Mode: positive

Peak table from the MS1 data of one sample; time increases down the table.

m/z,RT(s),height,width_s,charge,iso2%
486.406,968,1.2e2,8,-,-
627.576,968,1.2e2,4,-,-
472.390,968,1.0e2,19,-,-
407.342,968,1.0e2,15,-,-
375.276,968,7.1e1,5,-,-
707.511,968,6.8e1,8,-,-
345.251,968,5.3e1,5,-,-
744.726,968,4.5e1,4,-,-
573.527,968,1.5e2,7,-,-
661.647,968,1.5e2,58,-,-
641.581,968,1.3e2,9,-,-
380.331,968,1.1e2,31,-,-
659.504,968,6.5e1,5,-,-
730.716,968,5.5e1,10,-,-
583.603,969,1.8e2,8,-,-
654.598,969,1.8e2,10,-,-
543.458,969,1.7e2,33,-,-
659.627,969,1.3e2,22,-,-
141.988,969,5.3e1,7,-,-
501.523,969,4.3e1,5,-,-
655.584,969,1.2e2,5,-,-
692.693,969,1.1e2,9,-,-
726.659,969,1.0e2,27,-,-
420.358,969,9.4e1,8,-,-
457.356,969,9.1e1,4,-,-
389.293,969,8.3e1,14,-,-
461.278,969,6.9e1,8,-,-
741.454,969,6.6e1,8,-,-
383.340,969,5.8e1,5,-,-
339.281,969,5.6e1,9,-,-
698.636,970,1.7e2,8,-,-
678.673,970,1.6e2,6,-,-
625.643,970,1.4e2,13,-,-
182.980,970,1.1e2,3,-,-
413.386,970,9.6e1,6,-,-
583.492,970,8.5e1,4,-,-
406.346,970,8.1e1,29,-,-
685.662,970,5.7e1,7,-,-
623.630,970,1.9e2,18,-,-
515.431,970,1.5e2,5,-,-
557.472,970,1.4e2,11,-,-
663.661,970,1.3e2,18,-,-
575.431,970,1.2e2,3,-,-
454.367,970,1.2e2,4,-,-
639.662,970,1.2e2,22,-,-
625.522,970,7.9e1,6,-,-
375.280,970,7.4e1,21,-,-
687.539,970,7.3e1,5,-,-
715.681,970,5.7e1,11,-,-
467.340,970,5.3e1,9,-,-
273.176,970,5.1e1,14,-,-
457.463,970,4.8e1,12,-,-
647.631,971,1.8e2,18,-,-
573.406,971,1.8e2,14,-,-
515.439,971,1.6e2,31,-,-
439.400,971,1.5e2,21,-,-
682.625,971,1.4e2,45,1,-
378.312,971,7.7e1,18,-,-
387.286,971,6.7e1,4,-,-
718.716,971,6.5e1,4,-,-
772.620,971,4.1e1,5,-,-
443.348,971,1.1e2,10,-,-
363.281,971,1.1e2,5,-,-
393.323,971,9.7e1,28,-,-
415.309,971,8.7e1,16,-,-
395.337,971,8.3e1,4,-,-
483.375,971,7.6e1,3,-,-
399.370,971,7.2e1,5,-,-
414.406,971,6.9e1,5,-,-
341.945,971,6.8e1,9,-,-
413.290,971,6.4e1,6,-,-
703.697,971,6.3e1,11,-,-
716.714,971,6.2e1,4,-,-
744.574,971,6.0e1,8,-,-
661.500,971,5.8e1,7,-,-
427.323,971,5.1e1,4,-,-
313.246,971,4.9e1,4,-,-
500.426,972,1.5e2,5,-,-
389.298,972,8.0e1,7,-,-
497.379,972,6.8e1,5,-,-
465.345,972,1.8e2,7,-,-
485.392,972,1.7e2,37,-,-
688.671,972,1.6e2,33,1,-
498.401,972,1.5e2,27,-,-
643.596,972,1.5e2,13,-,-
377.301,972,1.4e2,9,-,-
446.370,972,1.3e2,9,-,-
584.610,972,1.2e2,4,-,-
677.679,972,9.8e1,10,-,-
357.271,972,9.2e1,11,-,-
432.360,972,7.7e1,8,-,-
653.672,972,7.6e1,10,-,-
343.308,972,5.5e1,6,-,-
661.483,972,4.9e1,7,-,-
689.528,972,4.7e1,3,-,-
501.418,973,1.7e2,25,-,-
556.582,973,1.6e2,93,1,-
684.631,973,1.5e2,4,-,-
377.296,973,1.5e2,23,-,-
658.507,973,1.2e2,23,-,-
471.372,973,1.2e2,9,-,-
366.318,973,1.1e2,26,-,-
397.350,973,9.8e1,14,-,-
696.632,973,9.5e1,4,-,-
395.344,973,7.2e1,5,-,-
338.347,973,6.8e1,4,-,-
667.576,973,6.7e1,5,-,-
102.095,973,5.3e1,5,-,-
571.606,973,5.1e1,4,-,-
668.618,973,1.8e2,17,-,-
702.545,973,1.3e2,26,1,-
146.987,973,1.2e2,66,-,-
407.342,973,9.0e1,18,-,-
569.471,973,8.0e1,9,-,-
431.340,973,7.7e1,8,-,-
681.716,973,4.4e1,6,-,-
865.664,973,3.7e1,6,-,-
463.407,974,1.9e2,8,-,-
514.438,974,1.7e2,16,-,-
425.379,974,1.6e2,2,-,-
486.412,974,1.4e2,6,-,-
673.645,974,1.2e2,7,-,-
457.362,974,1.1e2,8,-,-
497.391,974,8.2e1,4,-,-
612.650,974,7.6e1,3,-,-
617.469,974,7.4e1,7,-,-
713.637,974,7.3e1,5,-,-
461.277,974,7.2e1,4,-,-
349.289,974,7.1e1,6,-,-
351.282,974,6.4e1,7,-,-
384.358,974,6.0e1,12,-,-
667.695,974,5.8e1,5,-,-
470.363,974,5.7e1,3,-,-
390.305,974,5.0e1,14,-,-
678.683,974,1.6e2,14,-,-
611.631,974,1.6e2,15,-,-
412.391,974,1.1e2,23,-,-
394.346,974,1.0e2,12,-,-
665.675,974,9.7e1,9,-,-
417.327,974,7.8e1,11,-,-
691.690,974,7.8e1,6,-,-
406.351,974,7.5e1,7,-,-
414.401,974,7.3e1,5,-,-
533.376,974,6.4e1,4,-,-
1010.894,974,4.9e1,3,-,-
573.418,975,1.6e2,5,-,-
513.417,975,1.3e2,19,-,-
500.417,975,1.2e2,6,-,-
363.289,975,1.1e2,7,-,-
389.292,975,9.2e1,4,-,-
702.695,975,8.9e1,8,-,-
368.320,975,8.3e1,10,-,-
659.512,975,7.0e1,8,-,-
715.689,975,5.1e1,3,-,-
451.401,975,2.0e2,28,-,-
503.435,975,2.0e2,17,-,-
640.583,975,1.9e2,6,-,-
459.369,975,1.6e2,48,-,-
675.659,975,1.2e2,19,-,-
655.585,975,1.1e2,8,-,-
429.330,975,1.1e2,5,-,-
458.379,975,9.9e1,8,-,-
427.399,975,9.7e1,18,-,-
718.705,975,8.4e1,3,-,-
638.545,975,8.1e1,4,-,-
639.550,975,8.1e1,6,-,-
687.662,975,8.1e1,11,-,-
444.359,975,8.0e1,14,-,-
742.704,975,6.2e1,5,-,-
402.304,975,5.5e1,4,-,-
864.660,975,5.1e1,7,-,-
788.618,975,4.7e1,4,-,-
631.599,976,2.0e2,60,-,-
645.613,976,1.7e2,5,-,-
371.108,976,1.6e2,3,-,-
401.293,976,1.5e2,37,-,-
642.216,976,1.2e2,2,-,-
641.569,976,1.2e2,5,-,-
555.456,976,1.0e2,8,-,-
652.569,976,8.4e1,3,-,-
669.611,976,7.7e1,5,-,-
223.071,976,5.6e1,2,-,-
418.345,976,5.1e1,4,-,-
313.248,976,4.5e1,4,-,-
364.304,976,4.3e1,2,-,-
410.365,976,1.9e2,37,-,-
517.455,976,1.8e2,12,-,-
698.638,976,1.7e2,8,1,-
335.281,976,1.1e2,11,-,-
443.348,976,9.6e1,5,-,-
696.650,976,8.3e1,5,-,-
381.324,976,7.7e1,8,-,-
611.521,976,7.2e1,4,-,-
352.308,976,6.3e1,18,-,-
495.359,976,4.5e1,6,-,-
599.533,977,1.4e2,5,-,-
697.443,977,1.3e2,3,-,-
710.661,977,8.8e1,6,-,-
357.271,977,8.7e1,5,-,-
692.712,977,7.5e1,4,1,-
716.702,977,7.0e1,6,-,-
557.590,977,6.0e1,6,-,-
430.346,977,5.3e1,6,-,-
684.635,977,1.3e2,5,-,-
571.486,978,1.6e2,8,-,-
610.061,978,1.1e2,4,-,-
646.283,978,6.5e1,4,-,-
570.600,979,1.4e2,32,-,-
608.541,979,1.4e2,4,-,-
648.326,979,8.7e1,3,-,-
637.271,979,8.5e1,6,-,-
1228.550,979,7.9e1,3,-,-
1067.662,979,7.6e1,4,1,107
696.309,979,5.6e1,3,-,-
557.600,979,5.5e1,4,-,-
1123.714,979,5.4e1,3,-,-
1093.689,979,5.3e1,4,-,-
1084.704,979,5.1e1,3,-,-
1245.565,979,1.9e2,3,1,-
608.862,979,1.7e2,4,-,-
621.279,979,1.6e2,5,-,-
694.292,979,1.4e2,5,-,-
1279.565,979,1.1e2,3,1,-
605.284,979,1.1e2,6,-,-
678.290,979,9.8e1,3,-,-
1251.533,979,9.6e1,4,-,-
1277.550,979,9.6e1,3,1,-
687.273,979,8.5e1,4,-,-
1269.507,979,8.4e1,3,-,-
1055.663,979,8.4e1,4,-,-
1095.685,979,6.9e1,3,-,-
1043.650,979,6.8e1,4,-,-
1109.701,979,6.7e1,3,-,-
654.271,979,6.4e1,2,-,-
1071.678,979,6.0e1,3,-,-
1057.668,979,5.7e1,4,-,-
717.288,979,5.6e1,3,-,-
1079.654,979,4.9e1,3,-,-
689.287,980,1.9e2,4,-,-
701.290,980,1.3e2,4,-,-
705.284,980,1.0e2,4,-,-
486.501,980,8.6e1,3,-,-
1053.637,980,7.0e1,3,1,-
1041.640,980,6.6e1,4,-,-
712.294,980,6.4e1,3,-,-
382.349,980,6.0e1,9,-,-
1107.693,980,4.9e1,4,-,-
1085.698,980,7.5e1,3,-,-
1097.700,980,6.2e1,5,-,-
542.566,981,1.6e2,7,-,-
575.436,981,8.4e1,5,-,-
455.418,981,1.8e2,8,-,-
920.697,981,1.0e2,5,1,-
486.403,981,9.9e1,4,-,-
583.490,981,9.1e1,5,-,-
706.706,981,7.1e1,5,-,-
700.665,982,1.3e2,5,-,-
485.489,982,1.0e2,5,-,-
399.367,982,6.7e1,6,-,-
526.433,982,2.0e2,30,-,-
631.599,982,1.8e2,4,-,-
932.554,982,1.8e2,3,-,-
584.619,982,1.0e2,15,-,-
354.303,982,7.8e1,6,-,-
940.586,982,7.4e1,3,-,-
430.350,982,6.2e1,5,-,-
351.280,982,4.8e1,4,-,-
425.384,983,1.7e2,41,-,-
649.641,983,1.7e2,13,-,-
876.665,983,1.4e2,6,1,-
541.437,983,1.0e2,4,-,-
472.389,983,9.0e1,11,-,-
486.510,983,8.8e1,4,-,-
679.685,983,8.3e1,6,-,-
716.706,983,8.0e1,13,-,-
357.265,983,7.7e1,4,-,-
653.673,983,7.6e1,7,-,-
663.476,983,5.2e1,3,-,-
612.551,983,1.9e2,6,-,-
441.369,983,1.9e2,7,-,-
626.563,983,1.9e2,5,-,-
448.386,983,1.8e2,6,-,-
423.365,983,1.7e2,9,-,-
645.607,983,1.6e2,6,-,-
613.547,983,1.4e2,3,-,-
431.343,983,7.3e1,8,-,-
483.376,983,7.1e1,4,-,-
697.636,983,6.7e1,4,-,-
730.713,983,6.5e1,3,-,-
404.325,983,4.3e1,3,-,-
742.714,983,4.2e1,4,-,-
684.624,984,1.7e2,7,-,-
367.310,984,1.4e2,31,-,-
658.519,984,1.3e2,11,-,-
663.664,984,1.3e2,13,-,-
500.525,984,1.0e2,4,-,-
469.367,984,9.6e1,6,-,-
394.345,984,9.4e1,8,-,-
363.286,984,8.8e1,11,-,-
103.961,984,8.2e1,83,-,-
714.699,984,7.8e1,4,-,-
718.714,984,7.7e1,4,-,-
395.348,984,7.1e1,7,-,-
341.295,984,5.4e1,3,-,-
502.436,984,1.8e2,7,-,-
453.408,984,1.8e2,6,-,-
571.489,984,1.7e2,8,-,-
527.431,984,1.7e2,4,-,-
401.292,984,1.4e2,7,-,-
639.662,984,1.1e2,24,-,-
355.304,984,1.1e2,47,-,-
726.645,984,9.6e1,5,-,-
598.631,984,9.2e1,5,-,-
625.510,984,9.0e1,3,-,-
414.409,984,5.6e1,5,-,-
375.278,984,5.1e1,4,-,-
597.614,985,1.7e2,19,-,-
377.298,985,1.3e2,17,-,-
666.688,985,1.3e2,3,1,-
457.359,985,9.8e1,4,-,-
802.617,985,8.0e1,5,-,-
716.559,985,6.8e1,3,-,-
838.604,985,6.1e1,5,-,-
633.615,985,2.0e2,11,-,-
436.397,985,1.8e2,5,-,-
419.349,985,1.3e2,12,-,-
651.656,985,1.3e2,6,-,-
694.624,985,1.0e2,4,-,-
341.942,985,5.9e1,8,-,-
791.614,985,5.2e1,3,-,-
633.486,985,4.6e1,5,-,-
517.446,986,1.9e2,5,-,-
485.387,986,1.7e2,6,-,-
543.451,986,1.6e2,5,-,-
688.664,986,1.6e2,5,-,-
611.634,986,1.2e2,5,-,-
458.376,986,9.2e1,6,-,-
382.344,986,7.8e1,7,-,-
432.359,986,7.3e1,8,-,-
370.341,986,6.0e1,14,-,-
724.661,986,5.7e1,3,-,-
679.540,986,4.8e1,4,-,-
623.632,986,1.8e2,3,-,-
668.609,986,1.4e2,6,-,-
456.450,986,1.4e2,12,-,-
686.665,986,1.2e2,5,-,-
573.429,986,1.1e2,5,-,-
680.702,986,9.7e1,4,-,-
730.473,986,9.5e1,3,-,-
483.387,986,8.9e1,8,-,-
415.307,986,8.6e1,7,-,-
182.979,986,4.7e1,3,-,-
411.371,987,1.3e2,7,-,-
793.572,987,1.3e2,8,1,-
643.597,987,1.3e2,5,-,-
380.326,987,1.3e2,36,-,-
673.646,987,1.0e2,7,-,-
700.681,987,9.6e1,5,-,-
405.326,987,7.0e1,3,-,-
627.558,987,1.4e2,5,-,-
470.379,987,5.9e1,3,-,-
715.695,987,5.3e1,7,-,-
981.822,987,3.9e1,3,-,-
423.370,988,1.8e2,5,-,-
643.579,988,1.6e2,5,-,-
513.520,988,1.5e2,5,-,-
422.375,988,1.4e2,8,-,-
712.640,988,1.3e2,11,-,-
696.635,988,1.1e2,9,-,-
702.691,988,1.0e2,5,-,-
669.597,988,1.0e2,11,-,-
758.602,988,9.5e1,6,-,-
710.646,988,8.7e1,4,-,-
430.346,988,5.8e1,5,-,-
489.419,988,1.9e2,7,-,-
545.477,988,1.9e2,12,-,-
453.414,988,1.9e2,6,-,-
531.461,988,1.8e2,22,-,-
573.522,988,1.5e2,13,-,-
749.543,988,1.5e2,7,1,-
555.452,988,1.4e2,9,-,-
440.422,988,1.4e2,10,-,-
615.574,988,1.3e2,7,-,-
426.410,988,1.1e2,3,-,-
354.300,988,1.0e2,22,-,-
525.415,988,1.0e2,6,-,-
486.505,988,9.6e1,8,-,-
431.342,988,7.3e1,6,-,-
747.573,988,7.3e1,11,-,-
718.725,988,6.5e1,4,-,-
413.282,988,6.3e1,6,-,-
802.629,988,6.3e1,4,1,-
688.523,988,6.1e1,3,-,-
384.363,988,5.6e1,6,-,-
707.720,988,4.2e1,4,-,-
640.585,989,2.0e2,16,-,-
658.506,989,1.3e2,9,-,-
381.329,989,1.2e2,9,-,-
655.578,989,1.2e2,10,-,-
368.319,989,8.9e1,21,-,-
